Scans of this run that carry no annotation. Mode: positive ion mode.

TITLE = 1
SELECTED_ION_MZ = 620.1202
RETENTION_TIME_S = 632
# mz | Intensity
117.092 | 16
175.135 | 7
313.199 | 7
331.954 | 12
351.230 | 7
351.964 | 7
380.250 | 13
389.255 | 17
393.973 | 20
409.269 | 17
409.773 | 8
413.980 | 14
415.978 | 14
438.291 | 19
438.794 | 9
447.297 | 22
455.992 | 17
467.313 | 14
467.815 | 8
475.999 | 25
477.994 | 35
496.334 | 14
505.339 | 9
525.355 | 6
540.011 | 100
541.010 | 11
558.021 | 31
563.383 | 8

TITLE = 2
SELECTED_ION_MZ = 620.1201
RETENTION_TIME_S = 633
# mz | Intensity
117.092 | 8
175.135 | 10
289.946 | 7
313.200 | 7
329.960 | 6
331.955 | 11
351.229 | 8
351.963 | 11
380.248 | 13
389.255 | 19
393.974 | 24
409.269 | 15
409.771 | 8
413.978 | 12
415.974 | 11
438.292 | 14
447.297 | 17
455.991 | 20
467.311 | 14
467.813 | 8
475.998 | 19
477.993 | 37
496.331 | 12
505.338 | 10
540.010 | 100
541.013 | 10
558.023 | 34
563.380 | 6

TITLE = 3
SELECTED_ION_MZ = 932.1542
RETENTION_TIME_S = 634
# mz | Intensity
99.081 | 1
117.090 | 2
157.103 | 1
157.122 | 2
175.138 | 1
186.128 | 2
233.175 | 2
235.161 | 1
273.184 | 2
331.210 | 1
337.104 | 1
389.255 | 2
445.282 | 1
447.302 | 2
505.340 | 2
506.345 | 1
563.376 | 3
621.436 | 3
677.452 | 1
679.468 | 4
680.471 | 1
735.507 | 1
737.495 | 2
738.515 | 2
795.548 | 2
855.620 | 1
930.647 | 1
932.156 | 100

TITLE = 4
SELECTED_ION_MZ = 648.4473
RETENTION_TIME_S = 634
# mz | Intensity
115.077 | 2
117.094 | 1
157.120 | 1
204.088 | 1
313.204 | 2
322.706 | 1
337.109 | 28
338.104 | 2
365.128 | 1
380.250 | 3
387.245 | 1
389.256 | 3
409.268 | 2
438.290 | 2
445.284 | 2
447.292 | 2
467.309 | 2
487.334 | 1
496.331 | 1
503.334 | 2
505.337 | 2
525.360 | 2
563.381 | 3
621.421 | 4
629.096 | 3
629.427 | 2
646.762 | 1
648.447 | 100

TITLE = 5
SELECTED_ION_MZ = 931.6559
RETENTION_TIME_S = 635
# mz | Intensity
117.093 | 2
157.107 | 1
157.123 | 2
175.134 | 2
186.124 | 3
244.166 | 2
313.205 | 1
389.256 | 4
445.285 | 1
447.301 | 2
505.348 | 3
563.384 | 3
621.422 | 2
679.464 | 2
737.509 | 2
738.517 | 1
795.558 | 2
796.552 | 1
853.591 | 1
931.655 | 100

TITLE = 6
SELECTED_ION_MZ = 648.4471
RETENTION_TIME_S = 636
# mz | Intensity
115.077 | 1
117.092 | 2
157.121 | 1
175.133 | 1
331.210 | 1
337.107 | 9
338.109 | 1
380.249 | 2
389.253 | 2
390.257 | 1
409.266 | 1
409.764 | 1
429.283 | 1
438.294 | 3
447.297 | 3
448.300 | 1
467.311 | 2
496.337 | 2
503.323 | 1
505.339 | 3
525.353 | 1
561.365 | 1
563.379 | 2
564.385 | 1
621.424 | 2
622.429 | 1
629.099 | 1
648.447 | 100

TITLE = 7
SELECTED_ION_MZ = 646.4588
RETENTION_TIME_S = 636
# mz | Intensity
117.093 | 43
157.106 | 39
175.134 | 36
186.125 | 29
313.198 | 51
337.106 | 73
351.232 | 28
371.241 | 46
380.249 | 38
389.252 | 100
409.270 | 54
409.771 | 51
438.289 | 52
438.793 | 48
445.281 | 41
447.295 | 84
448.303 | 42
467.311 | 92
467.818 | 29
496.332 | 55
496.843 | 33
505.334 | 51
525.359 | 37
554.381 | 38
563.383 | 85
621.425 | 91
628.765 | 42
629.093 | 28

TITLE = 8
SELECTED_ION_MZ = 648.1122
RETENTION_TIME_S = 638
# mz | Intensity
117.092 | 1
157.104 | 1
175.135 | 1
186.124 | 1
215.147 | 1
313.200 | 1
331.210 | 1
337.107 | 4
371.242 | 1
380.252 | 2
389.251 | 3
409.270 | 2
409.775 | 1
429.293 | 1
438.290 | 2
438.796 | 1
447.297 | 3
467.311 | 1
467.817 | 1
496.334 | 2
503.317 | 1
505.341 | 2
506.346 | 1
525.358 | 1
563.382 | 2
564.388 | 1
621.423 | 2
648.113 | 100

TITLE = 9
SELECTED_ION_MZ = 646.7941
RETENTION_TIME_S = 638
# mz | Intensity
117.092 | 33
157.104 | 37
175.133 | 37
186.125 | 23
233.179 | 21
331.210 | 27
337.105 | 58
351.229 | 23
371.243 | 26
380.252 | 59
389.253 | 58
409.270 | 72
438.291 | 62
438.797 | 32
445.286 | 20
447.299 | 100
448.304 | 34
467.313 | 48
496.336 | 44
496.840 | 23
503.321 | 22
505.337 | 66
525.352 | 26
554.374 | 26
563.379 | 58
564.383 | 30
621.421 | 62
622.429 | 33

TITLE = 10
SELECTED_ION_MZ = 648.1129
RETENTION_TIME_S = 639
# mz | Intensity
117.092 | 1
186.125 | 1
313.200 | 1
331.214 | 1
337.108 | 2
351.229 | 1
371.246 | 1
380.249 | 1
380.749 | 1
389.254 | 2
409.270 | 2
409.771 | 1
438.292 | 2
438.794 | 1
447.297 | 2
448.299 | 1
467.312 | 2
467.816 | 1
496.336 | 1
505.341 | 2
525.354 | 1
525.861 | 1
554.374 | 1
563.383 | 2
564.390 | 1
621.427 | 2
622.430 | 1
648.113 | 100

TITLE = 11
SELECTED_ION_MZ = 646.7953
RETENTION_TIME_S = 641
# mz | Intensity
117.092 | 51
157.104 | 26
175.135 | 33
313.200 | 38
337.105 | 33
351.230 | 39
371.245 | 28
380.248 | 55
380.753 | 33
389.254 | 84
409.269 | 58
409.771 | 33
438.293 | 72
438.794 | 33
447.297 | 100
448.300 | 24
467.313 | 71
467.815 | 31
496.332 | 41
496.835 | 26
505.340 | 76
525.354 | 35
525.859 | 24
554.376 | 22
563.383 | 62
564.381 | 23
621.424 | 88
622.430 | 26

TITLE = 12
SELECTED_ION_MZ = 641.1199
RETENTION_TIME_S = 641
# mz | Intensity
117.093 | 62
175.134 | 43
186.127 | 27
233.176 | 37
313.199 | 29
331.213 | 23
351.228 | 36
371.243 | 25
380.250 | 71
389.253 | 81
409.270 | 100
409.772 | 28
438.290 | 92
438.791 | 47
447.296 | 97
467.314 | 89
467.813 | 24
496.334 | 50
496.834 | 31
505.336 | 46
525.358 | 39
525.854 | 27
554.381 | 32
563.381 | 34
621.428 | 37
638.100 | 39
638.432 | 41
638.764 | 34

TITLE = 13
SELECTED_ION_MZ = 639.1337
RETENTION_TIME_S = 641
# mz | Intensity
117.092 | 51
157.105 | 33
175.135 | 28
186.126 | 34
233.174 | 23
313.199 | 34
331.210 | 32
351.229 | 29
371.243 | 33
380.249 | 72
380.749 | 25
389.254 | 65
409.270 | 77
409.772 | 34
438.292 | 78
438.792 | 44
447.297 | 72
467.313 | 100
467.814 | 33
487.332 | 21
496.334 | 52
496.836 | 36
505.339 | 47
525.358 | 29
525.858 | 19
554.376 | 30
563.379 | 36
621.425 | 28

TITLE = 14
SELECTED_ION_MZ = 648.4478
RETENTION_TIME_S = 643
# mz | Intensity
117.092 | 1
175.134 | 1
313.202 | 1
331.211 | 1
337.108 | 1
371.246 | 1
380.250 | 1
389.255 | 2
409.270 | 1
438.292 | 2
438.793 | 1
447.299 | 2
448.299 | 1
467.316 | 1
467.816 | 1
496.335 | 1
496.836 | 1
505.340 | 2
525.355 | 1
563.383 | 1
621.425 | 2
622.428 | 1
648.448 | 100

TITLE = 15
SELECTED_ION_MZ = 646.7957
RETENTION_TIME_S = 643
# mz | Intensity
117.093 | 52
175.133 | 33
186.126 | 28
313.201 | 29
337.107 | 24
351.228 | 33
371.243 | 25
380.248 | 63
380.750 | 26
389.255 | 81
409.271 | 69
409.772 | 33
438.291 | 75
438.793 | 33
447.297 | 100
448.300 | 25
467.313 | 63
467.813 | 32
496.335 | 53
496.837 | 24
505.339 | 86
525.354 | 42
525.855 | 25
554.381 | 29
563.383 | 78
564.384 | 23
621.425 | 80
622.428 | 30

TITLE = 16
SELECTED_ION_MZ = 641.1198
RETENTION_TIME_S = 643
# mz | Intensity
117.092 | 57
175.135 | 40
186.124 | 26
233.177 | 23
313.202 | 35
331.211 | 21
351.228 | 42
371.243 | 24
380.248 | 67
380.750 | 25
389.254 | 82
409.271 | 100
409.774 | 34
438.292 | 95
438.791 | 35
447.298 | 84
467.312 | 97
467.814 | 36
496.335 | 60
496.839 | 26
505.339 | 62
525.354 | 50
525.859 | 22
554.375 | 28
563.380 | 43
621.425 | 39
638.098 | 23
638.432 | 28

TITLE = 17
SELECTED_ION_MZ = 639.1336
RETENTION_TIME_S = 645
# mz | Intensity
117.092 | 69
175.134 | 43
186.125 | 21
233.176 | 20
313.202 | 30
351.226 | 39
371.244 | 29
380.248 | 77
380.750 | 27
389.255 | 74
409.271 | 100
409.773 | 35
437.284 | 19
438.292 | 97
438.793 | 36
447.297 | 79
448.299 | 23
467.314 | 83
467.819 | 48
496.334 | 55
496.836 | 40
505.340 | 49
525.355 | 49
525.859 | 19
554.379 | 19
563.385 | 26
583.397 | 19
621.422 | 24

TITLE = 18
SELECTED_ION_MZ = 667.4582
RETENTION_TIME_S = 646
# mz | Intensity
115.075 | 2
117.093 | 2
174.073 | 1
262.133 | 1
291.154 | 2
337.105 | 2
387.232 | 2
389.251 | 1
409.269 | 2
438.293 | 3
447.296 | 3
467.311 | 1
503.335 | 1
505.341 | 2
561.373 | 2
563.383 | 1
621.422 | 3
648.116 | 20
648.448 | 22
648.781 | 10
649.112 | 4
649.452 | 2
664.470 | 1
667.460 | 100

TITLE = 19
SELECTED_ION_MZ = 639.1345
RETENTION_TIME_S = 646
# mz | Intensity
117.092 | 63
175.134 | 32
186.125 | 29
233.176 | 29
313.202 | 43
331.212 | 24
351.227 | 49
371.247 | 28
380.249 | 78
380.751 | 22
389.253 | 78
390.257 | 22
409.270 | 82
409.771 | 43
438.291 | 100
438.794 | 46
447.296 | 84
448.301 | 22
467.313 | 85
467.816 | 58
496.336 | 48
496.836 | 32
505.339 | 50
525.354 | 43
525.859 | 26
554.376 | 35
563.383 | 26
621.426 | 30

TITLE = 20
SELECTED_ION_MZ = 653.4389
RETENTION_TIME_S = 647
# mz | Intensity
117.093 | 10
157.124 | 7
175.133 | 7
209.032 | 6
247.048 | 5
249.069 | 4
307.108 | 8
331.207 | 5
337.107 | 100
338.109 | 21
365.145 | 10
367.146 | 5
389.255 | 8
467.307 | 5
481.240 | 4
503.334 | 4
505.341 | 6
563.383 | 7
564.376 | 5
597.322 | 7
621.426 | 15
648.784 | 7
649.115 | 6
649.451 | 9
649.786 | 25
650.120 | 29
650.455 | 12
653.444 | 34

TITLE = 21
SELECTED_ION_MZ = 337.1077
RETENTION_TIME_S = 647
# mz | Intensity
69.072 | 12
80.062 | 5
83.087 | 14
86.098 | 6
93.071 | 9
95.086 | 15
97.066 | 17
97.103 | 25
100.077 | 19
107.088 | 9
109.103 | 22
111.083 | 10
111.118 | 18
114.091 | 7
121.102 | 18
125.095 | 8
128.109 | 7
135.119 | 32
139.111 | 9
149.131 | 14
153.130 | 8
163.149 | 11
170.156 | 9
191.183 | 5
303.310 | 11
321.317 | 7
335.185 | 13
337.108 | 100

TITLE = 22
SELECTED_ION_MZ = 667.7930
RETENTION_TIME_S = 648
# mz | Intensity
117.091 | 1
175.134 | 1
351.228 | 1
380.750 | 1
389.256 | 2
409.270 | 1
438.296 | 1
438.795 | 1
447.301 | 3
467.311 | 2
467.811 | 1
495.330 | 1
496.330 | 2
496.828 | 1
497.334 | 1
505.344 | 1
554.884 | 1
563.386 | 1
621.432 | 1
648.112 | 9
648.449 | 10
648.782 | 4
649.120 | 2
664.472 | 1
666.116 | 2
667.794 | 100

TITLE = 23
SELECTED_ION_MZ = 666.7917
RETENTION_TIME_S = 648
# mz | Intensity
99.082 | 3
115.074 | 2
117.093 | 5
175.135 | 5
371.242 | 3
380.250 | 6
389.251 | 6
409.269 | 6
438.292 | 9
447.297 | 9
467.310 | 5
496.332 | 4
496.834 | 3
505.345 | 5
525.355 | 6
525.863 | 3
563.383 | 6
583.898 | 3
621.427 | 6
648.110 | 14
648.446 | 22
648.774 | 7
649.121 | 6
661.462 | 3
663.474 | 4
664.477 | 3
666.788 | 100

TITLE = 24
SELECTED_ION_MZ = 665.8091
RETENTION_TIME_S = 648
# mz | Intensity
117.093 | 27
157.123 | 15
175.133 | 20
371.243 | 28
389.255 | 27
390.263 | 17
409.268 | 48
409.773 | 30
438.291 | 38
438.794 | 15
445.282 | 16
447.297 | 52
467.314 | 36
496.332 | 24
496.838 | 18
503.327 | 20
505.339 | 34
554.378 | 19
554.877 | 16
563.381 | 33
583.396 | 18
621.431 | 38
648.112 | 100
648.448 | 78
648.777 | 49
649.116 | 20
663.470 | 39

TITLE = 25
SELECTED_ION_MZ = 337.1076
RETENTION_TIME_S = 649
# mz | Intensity
69.072 | 7
81.071 | 10
83.088 | 17
93.070 | 9
95.088 | 25
97.067 | 7
97.102 | 13
100.077 | 8
107.086 | 9
109.103 | 11
111.084 | 9
111.120 | 10
114.093 | 9
121.103 | 21
123.119 | 5
128.108 | 8
128.148 | 5
135.119 | 7
139.117 | 10
149.135 | 9
153.129 | 5
177.165 | 10
303.305 | 10
321.319 | 10
335.153 | 7
335.188 | 10
335.228 | 5
337.108 | 100

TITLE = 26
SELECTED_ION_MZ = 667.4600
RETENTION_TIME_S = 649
# mz | Intensity
117.090 | 1
175.136 | 1
186.127 | 1
233.177 | 1
313.204 | 1
351.228 | 1
380.249 | 1
389.258 | 1
409.271 | 1
409.778 | 1
438.290 | 1
445.277 | 1
447.295 | 2
467.315 | 1
467.815 | 1
496.333 | 1
505.339 | 2
525.355 | 1
525.856 | 1
554.380 | 1
563.382 | 2
564.389 | 1
621.421 | 2
648.113 | 4
648.447 | 3
648.781 | 2
649.118 | 1
667.460 | 100

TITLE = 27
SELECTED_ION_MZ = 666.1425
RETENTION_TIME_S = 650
# mz | Intensity
99.081 | 38
115.077 | 46
117.092 | 52
175.135 | 56
331.210 | 29
342.220 | 34
351.230 | 31
380.252 | 64
380.757 | 35
387.240 | 29
389.255 | 92
409.272 | 77
438.294 | 92
447.296 | 79
467.315 | 63
467.812 | 34
496.333 | 77
503.324 | 42
505.342 | 48
554.375 | 43
561.368 | 29
563.382 | 98
621.424 | 77
648.112 | 87
648.451 | 100
648.782 | 49
649.114 | 42
663.465 | 35

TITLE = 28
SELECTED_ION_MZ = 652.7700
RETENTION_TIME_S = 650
# mz | Intensity
117.093 | 3
157.122 | 3
175.134 | 4
337.109 | 31
338.108 | 4
447.296 | 4
505.340 | 3
648.445 | 4
648.783 | 15
649.115 | 66
649.450 | 100
649.783 | 38
650.116 | 7
650.445 | 3
652.771 | 19

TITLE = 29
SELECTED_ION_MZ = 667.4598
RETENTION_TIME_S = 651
# mz | Intensity
117.092 | 1
175.136 | 1
186.126 | 1
313.202 | 1
351.229 | 1
371.244 | 1
380.250 | 1
380.752 | 1
389.253 | 2
409.268 | 2
409.775 | 1
429.285 | 1
438.293 | 2
438.792 | 1
447.297 | 2
448.298 | 1
467.314 | 1
496.334 | 1
505.338 | 1
525.356 | 1
563.384 | 1
564.389 | 1
621.426 | 2
622.428 | 1
648.113 | 1
648.447 | 2
648.781 | 1
667.460 | 100

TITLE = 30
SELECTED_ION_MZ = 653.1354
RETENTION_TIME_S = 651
# mz | Intensity
87.045 | 16
108.087 | 20
117.093 | 18
137.109 | 8
157.127 | 13
175.134 | 28
203.092 | 7
233.176 | 9
337.109 | 100
338.110 | 26
365.137 | 7
371.245 | 8
389.260 | 11
438.290 | 7
447.292 | 28
503.316 | 10
505.346 | 25
533.346 | 8
563.388 | 15
591.369 | 7
603.414 | 7
621.428 | 12
648.781 | 13
649.121 | 18
649.448 | 35
649.785 | 77
650.115 | 18
650.462 | 9

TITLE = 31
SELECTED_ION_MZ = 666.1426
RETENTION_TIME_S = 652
# mz | Intensity
115.077 | 34
117.093 | 58
175.135 | 53
186.126 | 27
313.201 | 40
331.211 | 41
351.230 | 40
371.244 | 30
380.252 | 58
389.254 | 80
409.270 | 93
409.773 | 33
438.292 | 76
438.795 | 46
447.297 | 98
467.313 | 54
467.813 | 46
496.335 | 79
496.836 | 47
505.341 | 100
506.339 | 25
525.357 | 62
554.377 | 36
563.383 | 67
621.424 | 84
622.428 | 25
648.116 | 29
648.449 | 26

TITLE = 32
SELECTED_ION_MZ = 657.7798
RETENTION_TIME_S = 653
# mz | Intensity
117.093 | 34
157.105 | 20
175.136 | 15
313.200 | 20
351.231 | 21
371.246 | 14
380.249 | 54
389.255 | 28
409.268 | 51
409.774 | 19
437.284 | 16
438.290 | 49
438.795 | 25
445.279 | 13
447.296 | 42
467.313 | 34
467.815 | 25
496.335 | 44
505.340 | 25
524.347 | 13
525.354 | 32
525.855 | 15
554.374 | 26
554.882 | 15
563.379 | 16
583.400 | 13
621.422 | 16
657.780 | 100

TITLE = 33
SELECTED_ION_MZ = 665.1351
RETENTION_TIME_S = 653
# mz | Intensity
117.093 | 37
175.135 | 33
186.125 | 35
313.202 | 27
331.212 | 36
351.231 | 27
371.243 | 25
380.248 | 60
380.751 | 27
389.254 | 66
409.270 | 80
409.772 | 29
438.290 | 97
438.794 | 29
447.298 | 100
448.302 | 26
467.312 | 74
467.815 | 28
496.335 | 60
496.836 | 29
505.342 | 70
506.344 | 23
525.357 | 46
525.862 | 24
554.378 | 29
563.383 | 61
621.427 | 73
622.425 | 23

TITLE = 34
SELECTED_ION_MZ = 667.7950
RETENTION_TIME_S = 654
# mz | Intensity
117.092 | 1
175.134 | 1
380.248 | 1
389.255 | 1
409.271 | 1
409.772 | 1
438.292 | 1
438.793 | 1
447.297 | 2
467.313 | 1
467.816 | 1
496.335 | 1
496.835 | 1
505.339 | 1
525.351 | 1
563.381 | 1
621.424 | 1
667.795 | 100

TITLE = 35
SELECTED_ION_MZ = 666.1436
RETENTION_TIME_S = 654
# mz | Intensity
99.081 | 24
117.092 | 46
175.134 | 42
186.127 | 33
233.176 | 27
313.203 | 37
351.229 | 37
371.243 | 28
380.250 | 64
380.751 | 27
389.254 | 93
409.270 | 93
409.771 | 30
438.291 | 97
438.795 | 45
447.297 | 100
467.312 | 77
467.816 | 43
496.335 | 72
496.837 | 33
505.341 | 81
506.346 | 24
525.354 | 59
525.857 | 39
554.380 | 38
563.383 | 80
621.424 | 89
622.431 | 23

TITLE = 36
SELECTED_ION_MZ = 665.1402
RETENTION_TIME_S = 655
# mz | Intensity
117.092 | 49
157.124 | 25
175.134 | 36
186.126 | 30
313.202 | 37
331.212 | 28
351.228 | 38
371.242 | 32
380.249 | 65
389.254 | 84
409.270 | 80
409.771 | 30
438.291 | 83
438.793 | 51
447.299 | 100
448.301 | 25
467.313 | 97
467.814 | 29
496.334 | 64
496.836 | 34
505.339 | 67
525.355 | 42
525.852 | 24
554.378 | 33
563.380 | 66
564.385 | 22
621.423 | 81
622.432 | 26

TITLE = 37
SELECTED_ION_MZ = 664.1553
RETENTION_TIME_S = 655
# mz | Intensity
117.093 | 49
175.134 | 52
186.125 | 26
313.201 | 37
331.211 | 39
351.228 | 44
371.247 | 35
380.249 | 62
380.752 | 33
389.254 | 92
409.271 | 100
409.772 | 40
438.292 | 94
438.793 | 45
447.297 | 99
448.301 | 29
467.313 | 69
467.814 | 48
496.335 | 71
496.835 | 39
505.339 | 81
525.355 | 50
525.857 | 37
554.379 | 35
554.882 | 25
563.385 | 66
621.425 | 74
622.426 | 25

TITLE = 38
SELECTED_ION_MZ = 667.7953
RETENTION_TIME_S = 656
# mz | Intensity
117.092 | 1
380.248 | 1
389.256 | 1
409.272 | 1
409.771 | 1
438.294 | 1
438.793 | 1
447.299 | 1
467.312 | 1
467.815 | 1
496.334 | 1
496.837 | 1
505.339 | 1
525.354 | 1
563.382 | 1
621.424 | 1
667.795 | 100

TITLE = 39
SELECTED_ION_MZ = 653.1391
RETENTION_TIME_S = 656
# mz | Intensity
99.083 | 8
101.097 | 6
108.087 | 33
115.078 | 14
117.093 | 27
137.107 | 10
157.089 | 6
157.123 | 18
166.128 | 14
175.137 | 18
186.124 | 6
195.149 | 7
224.173 | 6
233.176 | 21
337.109 | 100
338.112 | 21
389.255 | 19
429.286 | 6
447.299 | 27
448.309 | 9
487.322 | 6
505.343 | 12
563.386 | 12
564.394 | 6
621.430 | 14
622.425 | 9
649.456 | 11
649.786 | 11

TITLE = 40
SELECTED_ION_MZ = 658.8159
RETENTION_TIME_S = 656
# mz | Intensity
117.093 | 58
175.135 | 35
186.125 | 27
313.202 | 33
331.212 | 21
342.222 | 20
351.228 | 38
371.244 | 22
380.248 | 62
380.752 | 31
389.254 | 62
409.271 | 100
409.774 | 35
429.288 | 22
438.293 | 79
438.792 | 49
447.298 | 64
467.314 | 88
467.816 | 46
496.334 | 74
496.834 | 37
497.339 | 20
505.338 | 44
525.355 | 39
525.858 | 20
554.378 | 33
563.382 | 26
621.429 | 28

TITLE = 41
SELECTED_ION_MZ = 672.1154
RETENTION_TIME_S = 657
# mz | Intensity
667.795 | 7
668.131 | 17
668.464 | 100
668.798 | 100
669.133 | 46
669.467 | 12
669.802 | 4
672.118 | 8

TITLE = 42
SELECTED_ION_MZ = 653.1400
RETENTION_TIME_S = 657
# mz | Intensity
81.032 | 12
99.082 | 18
108.087 | 44
115.076 | 24
117.093 | 36
137.109 | 14
157.125 | 20
166.130 | 15
175.134 | 27
195.150 | 8
233.179 | 12
291.220 | 6
331.214 | 9
337.107 | 100
338.109 | 15
365.138 | 8
371.246 | 11
387.238 | 6
389.256 | 18
429.283 | 6
447.300 | 23
487.334 | 9
505.338 | 21
545.375 | 7
563.387 | 14
621.425 | 23
649.781 | 13
650.123 | 7

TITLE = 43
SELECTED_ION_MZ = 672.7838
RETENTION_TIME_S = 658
# mz | Intensity
117.093 | 11
175.132 | 7
209.038 | 8
211.031 | 8
233.171 | 9
247.050 | 9
289.102 | 9
293.141 | 8
305.094 | 10
307.109 | 8
337.105 | 13
365.145 | 8
447.299 | 9
481.247 | 7
505.339 | 12
563.378 | 8
621.420 | 10
648.440 | 16
667.459 | 10
667.793 | 16
668.131 | 14
668.462 | 30
668.796 | 34
669.132 | 100
669.466 | 89
669.796 | 26
670.127 | 10
672.788 | 84

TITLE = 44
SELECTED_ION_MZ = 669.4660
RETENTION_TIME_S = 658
# mz | Intensity
667.461 | 93
667.795 | 100

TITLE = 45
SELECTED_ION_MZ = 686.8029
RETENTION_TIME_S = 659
# mz | Intensity
380.246 | 3
389.252 | 4
409.270 | 3
438.294 | 3
505.337 | 3
621.422 | 3
667.462 | 89
667.796 | 100
668.132 | 66
668.462 | 26
668.798 | 10
686.807 | 99

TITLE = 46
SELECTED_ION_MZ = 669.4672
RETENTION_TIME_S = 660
# mz | Intensity
667.461 | 93
667.796 | 100

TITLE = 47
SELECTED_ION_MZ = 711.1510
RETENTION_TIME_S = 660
# mz | Intensity
117.098 | 3
337.111 | 6
345.195 | 4
351.226 | 3
365.137 | 14
366.139 | 10
367.149 | 5
371.247 | 6
622.435 | 3
667.123 | 3
667.462 | 18
667.793 | 26
668.128 | 11
668.461 | 4
668.802 | 5
680.491 | 3
681.138 | 3
686.150 | 5
686.464 | 4
686.820 | 5
687.142 | 6
687.824 | 3
707.494 | 3
709.497 | 6
711.153 | 100

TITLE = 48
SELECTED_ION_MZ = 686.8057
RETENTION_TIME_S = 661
# mz | Intensity
389.253 | 3
409.273 | 2
445.278 | 2
447.294 | 2
621.424 | 2
667.461 | 49
667.796 | 44
668.128 | 28
668.466 | 12
668.796 | 3
679.476 | 2
686.808 | 100

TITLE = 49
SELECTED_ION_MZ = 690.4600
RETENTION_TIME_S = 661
# mz | Intensity
337.112 | 3
667.462 | 61
667.797 | 74
668.129 | 52
668.464 | 24
668.800 | 6
669.132 | 4
686.807 | 41
687.141 | 100
687.476 | 85
687.815 | 34
688.146 | 14
688.486 | 3

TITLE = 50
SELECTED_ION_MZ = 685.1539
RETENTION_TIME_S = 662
# mz | Intensity
117.093 | 9
157.104 | 6
175.133 | 8
186.125 | 8
233.173 | 6
371.242 | 6
380.249 | 6
389.252 | 15
408.262 | 6
409.271 | 10
437.281 | 7
438.295 | 10
447.294 | 9
467.312 | 10
496.329 | 14
496.839 | 9
505.341 | 7
525.350 | 6
563.384 | 10
621.423 | 12
622.433 | 10
667.463 | 100
667.794 | 96
668.128 | 47
668.460 | 17
679.469 | 20
680.474 | 10
682.141 | 7

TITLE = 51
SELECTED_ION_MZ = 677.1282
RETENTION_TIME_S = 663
# mz | Intensity
157.123 | 6
175.135 | 6
329.195 | 5
337.108 | 45
338.109 | 10
351.224 | 8
365.139 | 86
366.141 | 9
380.247 | 6
380.750 | 6
389.246 | 8
408.263 | 6
409.272 | 15
437.286 | 9
438.290 | 12
438.802 | 6
445.285 | 6
447.293 | 7
466.308 | 8
466.804 | 6
467.311 | 14
467.817 | 8
496.326 | 9
505.336 | 11
554.369 | 5
661.464 | 6
661.795 | 6
677.125 | 100

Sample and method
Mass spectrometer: maXis
Run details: material: swab; dose: low
Data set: International Space Station Swab Testing - Maxis
